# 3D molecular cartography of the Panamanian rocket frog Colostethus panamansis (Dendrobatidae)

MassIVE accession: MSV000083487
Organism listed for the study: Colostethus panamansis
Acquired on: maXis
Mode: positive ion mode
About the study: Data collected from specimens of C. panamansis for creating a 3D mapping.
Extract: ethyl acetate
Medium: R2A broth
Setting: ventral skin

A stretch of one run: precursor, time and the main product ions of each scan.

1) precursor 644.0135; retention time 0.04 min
Big peaks, > 20 %: [644.0133]
Mid-size peaks, 5–20 %: [602.0245	603.0173]
Small peaks, ≤ 5 %: [247.1342	296.8463	455.9885	510.9459	538.9952	565.6597]

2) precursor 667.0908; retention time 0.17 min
Big peaks, > 20 %: [622.0275]
Mid-size peaks, 5–20 %: [540.0107	623.0367]
Small peaks, ≤ 5 %: [393.9718	475.9967	541.0051]

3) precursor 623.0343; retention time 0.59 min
Big peaks, > 20 %: [475.9924	477.9899	540.0060	558.0168	623.0313]
Mid-size peaks, 5–20 %: [289.9439	331.9515	351.9613	393.9709	413.9764	415.9711	455.9865	457.9836	541.0078]
Small peaks, ≤ 5 %: [287.9464	290.9266	353.9530	478.9936]

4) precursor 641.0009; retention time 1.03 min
Big peaks, > 20 %: [314.8166	375.9777	397.9523	428.8329	464.7795	491.7309	583.0197	602.0239]

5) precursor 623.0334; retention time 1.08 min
Big peaks, > 20 %: [477.9883	540.0043	558.0156	623.0317]
Mid-size peaks, 5–20 %: [289.9439	331.9539	351.9594	393.9696	413.9749	415.9710	455.9879	457.9838	475.9928	541.0078]
Small peaks, ≤ 5 %: [269.9367	287.9467	291.9369	311.9456	329.9586	333.9496	478.9859]

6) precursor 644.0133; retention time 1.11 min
Big peaks, > 20 %: [602.0123	644.0079]
Mid-size peaks, 5–20 %: [439.7036	449.7523	512.8741	540.0141	582.7619	642.4410]
Small peaks, ≤ 5 %: [290.9145	513.7222	596.7963	641.0220]

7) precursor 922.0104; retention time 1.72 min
Big peaks, > 20 %: [922.0076]
Mid-size peaks, 5–20 %: [170.0793	622.0315]
Small peaks, ≤ 5 %: [565.9659	636.6476	844.5893	887.5968]

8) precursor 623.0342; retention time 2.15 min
Big peaks, > 20 %: [477.9923	540.0093	558.0205	623.0324]
Mid-size peaks, 5–20 %: [331.9579	351.9645	393.9743	413.9815	415.9767	455.9927	475.9977	541.0114]
Small peaks, ≤ 5 %: [289.9457	353.9587	457.9885]

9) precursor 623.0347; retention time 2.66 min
Big peaks, > 20 %: [475.9951	477.9882	540.0062	558.0162	623.0306]
Mid-size peaks, 5–20 %: [289.9433	331.9561	351.9599	393.9697	413.9773	415.9721	455.9885	541.0094]
Small peaks, ≤ 5 %: [287.9459	457.9828]

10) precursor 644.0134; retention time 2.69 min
Big peaks, > 20 %: [644.0115]
Mid-size peaks, 5–20 %: [602.0157]
Small peaks, ≤ 5 %: [325.0874	465.1392	493.2059	531.1339	539.9969	543.6341	582.0127	601.9730	603.0212]

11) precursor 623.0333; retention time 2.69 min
Big peaks, > 20 %: [477.9897	540.0062	558.0159	623.0316]
Mid-size peaks, 5–20 %: [289.9433	290.9267	331.9536	351.9611	393.9698	413.9774	415.9739	455.9874	457.9856	475.9922	541.0086]
Small peaks, ≤ 5 %: [291.9402	311.9497	329.9593	333.9502	353.9541	373.9643	395.9685	478.9886	559.0203]

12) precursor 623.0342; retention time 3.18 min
Big peaks, > 20 %: [475.9935	477.9895	540.0062	558.0163	623.0322]
Mid-size peaks, 5–20 %: [287.9467	289.9436	331.9539	351.9605	393.9703	413.9766	415.9731	455.9873	457.9846	541.0092]
Small peaks, ≤ 5 %: [245.9370	269.9372	329.9579	353.9543	373.9609]

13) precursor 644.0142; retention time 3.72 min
Big peaks, > 20 %: [433.0240	443.6601	460.0706	547.7057	602.0319	620.7131	637.9871]

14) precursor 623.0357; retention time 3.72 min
Big peaks, > 20 %: [475.9908	477.9877	540.0042	558.0141	623.0319]
Mid-size peaks, 5–20 %: [289.9414	331.9526	351.9572	393.9683	413.9746	415.9699	455.9842	457.9791	541.0034]
Small peaks, ≤ 5 %: [353.9556	478.9857	559.0164]

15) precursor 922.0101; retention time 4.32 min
Big peaks, > 20 %: [922.0052]
Mid-size peaks, 5–20 %: [213.9208	298.8311	715.9525]
Small peaks, ≤ 5 %: [581.0879	602.0887]

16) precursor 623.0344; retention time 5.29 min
Big peaks, > 20 %: [393.9694	475.9923	477.9882	540.0040	558.0172	623.0311]
Mid-size peaks, 5–20 %: [289.9431	331.9529	351.9581	413.9783	415.9701	455.9863	457.9830	541.0070]
Small peaks, ≤ 5 %: [125.9919	287.9448	291.9367	353.9575	373.9636	559.0155]

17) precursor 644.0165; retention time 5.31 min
Big peaks, > 20 %: [644.0071]
Mid-size peaks, 5–20 %: [100.0083	389.8054	469.8096	602.0287]

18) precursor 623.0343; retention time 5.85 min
Big peaks, > 20 %: [477.9880	540.0050	558.0156	623.0319]
Mid-size peaks, 5–20 %: [289.9412	331.9543	351.9593	393.9697	413.9763	415.9712	455.9868	457.9836	475.9935	541.0119]
Small peaks, ≤ 5 %: [290.9265	329.9590	353.9558	478.9866	559.0192]

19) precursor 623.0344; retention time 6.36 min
Big peaks, > 20 %: [393.9693	455.9875	475.9954	477.9889	540.0078	558.0173	623.0358]
Mid-size peaks, 5–20 %: [289.9425	290.9270	331.9532	351.9605	353.9573	373.9648	413.9765	415.9728	457.9829	541.0090	559.0215]
Small peaks, ≤ 5 %: [245.9378	247.9321	274.9346	311.9504	349.9694	395.9697]

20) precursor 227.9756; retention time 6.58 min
Big peaks, > 20 %: [130.9256	166.9479	184.9570	194.9373	202.9661]
Mid-size peaks, 5–20 %: [108.9142	132.9402	134.9328	148.9404	149.9241	150.1176	153.9453	167.9449	168.9330	176.9307	180.9265	185.9559	186.9356	191.0121	202.9326	203.9503	210.8847	212.9502	213.9538]

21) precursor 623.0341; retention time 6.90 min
Big peaks, > 20 %: [393.9706	477.9872	540.0049	558.0192	623.0320]
Mid-size peaks, 5–20 %: [289.9443	331.9510	353.9542	413.9767	415.9728	455.9853	457.9866	475.9933	478.9908	541.0094]
Small peaks, ≤ 5 %: [245.9355	269.9350	287.9471	333.9516	351.9618	559.0201]

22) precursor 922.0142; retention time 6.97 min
Big peaks, > 20 %: [922.0151]
Mid-size peaks, 5–20 %: [229.0419	601.9498	602.0780	658.0159	789.9990]
Small peaks, ≤ 5 %: [193.0448]

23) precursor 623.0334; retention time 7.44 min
Big peaks, > 20 %: [393.9711	455.9867	475.9944	477.9881	540.0060	558.0167	623.0305]
Mid-size peaks, 5–20 %: [269.9373	289.9437	331.9549	333.9511	351.9598	413.9767	415.9723	457.9829	478.9876	541.0079]
Small peaks, ≤ 5 %: [287.9484	290.9258	291.9379	329.9578	352.9453	353.9533	373.9614	391.9738	559.0175]

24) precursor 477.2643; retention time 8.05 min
Big peaks, > 20 %: [294.1692	432.2062	477.2627]
Mid-size peaks, 5–20 %: [209.1154	266.1785	276.1616	295.1689	312.1810	339.2277	387.2016	414.1798	430.2008	433.2126	434.2000	475.2505]
Small peaks, ≤ 5 %: [121.0996	135.1201	142.9483	163.1079	168.0704	173.0907	181.1257	185.1125	191.0500	191.1067	239.1583	271.0650	277.1646	318.0240	333.9770	343.1283	383.2016	386.3487	415.1920	419.1330	474.2258]

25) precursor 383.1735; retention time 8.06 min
Big peaks, > 20 %: [258.1217	383.1686]
Mid-size peaks, 5–20 %: [107.0519	110.0707	230.1041	235.1140	243.1074	259.1271	280.1133	310.1538	314.1159	355.1840	363.6857	365.1630]
Small peaks, ≤ 5 %: [103.0529	121.1007	122.0682	131.0548	149.0693	155.0178	165.0583	166.0597	167.0759	174.8979	202.8401	225.0905	229.0921	229.9482	236.1143	255.1246	260.1283	312.0089	356.8666	357.1804	365.2197	367.1565]

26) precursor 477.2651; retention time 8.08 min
Big peaks, > 20 %: [294.1680	414.1908	432.2122	433.2087	477.2643]
Mid-size peaks, 5–20 %: [103.1263	180.1032	189.0859	211.1430	221.0390	226.1849	242.9323	248.1519	256.9206	262.9315	264.9666	267.1844	274.1338	276.1660	295.1725	312.1752	320.8227	331.9040	333.8551	337.0035	341.1804	373.1814	410.2148	411.0547	417.1316	418.0013	418.1895	436.9238	439.7707	443.8222	457.8223]

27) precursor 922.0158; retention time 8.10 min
Big peaks, > 20 %: [922.0154]
Mid-size peaks, 5–20 %: [201.9315	208.9882	231.0548	301.2045	320.8635	471.9071	530.9834	566.9320	622.0320	623.0259	644.0255	677.9861	707.8479	715.8338	733.7181	753.1002	773.4700	879.4026]

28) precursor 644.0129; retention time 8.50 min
Big peaks, > 20 %: [602.0128	644.0148]
Mid-size peaks, 5–20 %: [127.0905	168.9290	251.0271	258.9949	292.0094	314.8995	320.9975	327.9321	329.8534	342.9602	343.8836	347.8651	359.0295	386.9958	399.0391	409.7764	411.1115	455.9918	468.9902	474.8046	478.9214	497.0208	497.6824	502.8762	518.0287	524.0708	538.1655	543.5366	580.9161	619.9275	634.8663	640.0048	641.2628]

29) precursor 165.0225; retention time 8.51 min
Big peaks, > 20 %: [120.0636	128.9705	133.0140	139.0262	151.0207]

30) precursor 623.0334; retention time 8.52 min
Big peaks, > 20 %: [393.9691	477.9883	540.0059	558.0186	623.0326]
Mid-size peaks, 5–20 %: [289.9446	331.9526	351.9588	353.9563	413.9771	415.9734	455.9875	475.9921	541.0114]
Small peaks, ≤ 5 %: [290.9303	329.9613	457.9833	478.9928	559.0204]

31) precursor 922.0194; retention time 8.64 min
Big peaks, > 20 %: [922.0199]
Mid-size peaks, 5–20 %: [133.0642	169.1377	231.0794	272.1613	298.2385	299.1340	403.4650	463.8575	481.7314	501.0420	537.7676	551.8612	570.0074	588.5435	610.7736	622.0352	643.3087	644.0099	646.6404	666.0382	719.7482	739.7244	747.7275	755.2878	901.8569]
Small peaks, ≤ 5 %: [301.1423	427.0260	479.0678	644.9982	734.1030]

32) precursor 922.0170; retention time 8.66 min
Big peaks, > 20 %: [922.0069]
Mid-size peaks, 5–20 %: [156.1561	175.1031	214.9993	277.1129	299.0713	322.1133	335.1469	365.8990	367.0402	382.9472	427.8193	488.2904	556.0079	600.9303	613.5057	613.5681	618.2664	622.0393	622.9510	623.3573	632.2794	638.6832	644.0134	661.5674	661.8705	710.9353	743.8243	767.7477	767.8685	879.9833]

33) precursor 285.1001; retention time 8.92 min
Big peaks, > 20 %: [103.0561	137.0451]
Mid-size peaks, 5–20 %: [99.0786	104.0561	107.0509	119.0364	130.0342	130.0641	131.0486	160.1233	167.0891	188.1223	203.0571	227.1503	244.9612	252.9270	254.9372	258.9756	262.9531	285.1039]
Small peaks, ≤ 5 %: [108.0501	137.1059	138.0469	191.1732	197.0185	200.8715	202.8027	221.9557	222.9560	241.9747	257.9886	259.0389	261.7857]

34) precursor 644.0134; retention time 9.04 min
Big peaks, > 20 %: [644.0108]
Mid-size peaks, 5–20 %: [107.0870	177.0582	231.0521	233.2385	242.9722	246.1046	254.8636	280.9763	299.0526	315.9637	324.8192	325.1696	346.8759	369.1843	370.8405	373.0156	375.0286	413.0776	442.9619	450.1144	455.0538	461.2383	466.8491	468.8491	488.9252	498.3504	499.2410	504.1001	559.2670	565.0732	568.1880	575.1240	593.2792	602.0157	607.0135]

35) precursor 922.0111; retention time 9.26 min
Big peaks, > 20 %: [922.0107]
Mid-size peaks, 5–20 %: [222.9722	248.1243	269.1297	273.8648	277.1033	277.1695	334.0958	351.2221	443.7835	450.2245	488.8379	521.9547	538.8795	554.9545	593.0864	595.8896	596.1699	599.0936	614.6995	622.0444	625.2228	634.1629	644.0229	671.2244	678.2760	683.8445	697.0989	711.0720	723.0530	751.1866	781.8481	826.2919	881.4033]

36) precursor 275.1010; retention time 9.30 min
Big peaks, > 20 %: [103.0536	177.0177	256.2603]
Mid-size peaks, 5–20 %: [106.0846	185.0483	196.9805	205.0984	208.9183	214.1195	221.1354	224.9418	228.1257	257.2589	260.9295]

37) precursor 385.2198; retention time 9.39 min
Big peaks, > 20 %: [385.2212]
Small peaks, ≤ 5 %: [112.0789	116.9715	130.0859	141.0748	142.9937	171.0095	173.1316	193.1030	196.0590	199.9881	207.0977	213.0839	225.1170	232.0678	238.2471	260.0906	262.1312	287.1522	323.0618	330.1541	349.0136	353.2314	359.2480]

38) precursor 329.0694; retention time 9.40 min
Big peaks, > 20 %: [187.0292	205.0387	211.0275	229.0401	329.0690]
Mid-size peaks, 5–20 %: [109.1042	133.9843	137.0557	145.0010	151.0060	151.1030	161.1340	169.0153	174.0311	175.0070	181.0068	193.0158	194.1030	198.0178	201.0396	202.0137	211.9707	211.9992	213.0249	213.0563	215.0164	222.9867	225.0437	228.9934	244.0108	247.0479	283.1736	286.9655	295.0907	312.0618	327.2088]

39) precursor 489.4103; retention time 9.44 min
Big peaks, > 20 %: [444.3495	445.3514	489.4147]
Mid-size peaks, 5–20 %: [137.0433	186.0989	195.0557	273.1065	278.8695	306.9326	319.8609	320.9923	351.2715	357.1034	366.9077	413.1988	428.0055	428.2507	433.0822	438.1703	446.3524	455.1641]
Small peaks, ≤ 5 %: [175.0857	285.0014	367.9684	403.9492	444.2650	456.3527	472.4037]

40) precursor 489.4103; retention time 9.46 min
Big peaks, > 20 %: [444.3528	445.3525	489.4038]
Mid-size peaks, 5–20 %: [96.9948	116.9190	167.0147	172.9809	191.0354	233.1864	241.0804	261.8160	276.9252	307.0872	314.9814	321.8643	369.2758	374.3837	391.8258	405.1700	426.3344	427.2466	446.3461	475.0451]
Small peaks, ≤ 5 %: [149.0131	152.9723	245.1600	253.1009	269.0678	351.0974	351.2685	368.2983	397.9756	400.2776	403.9805	405.0073	469.9214]
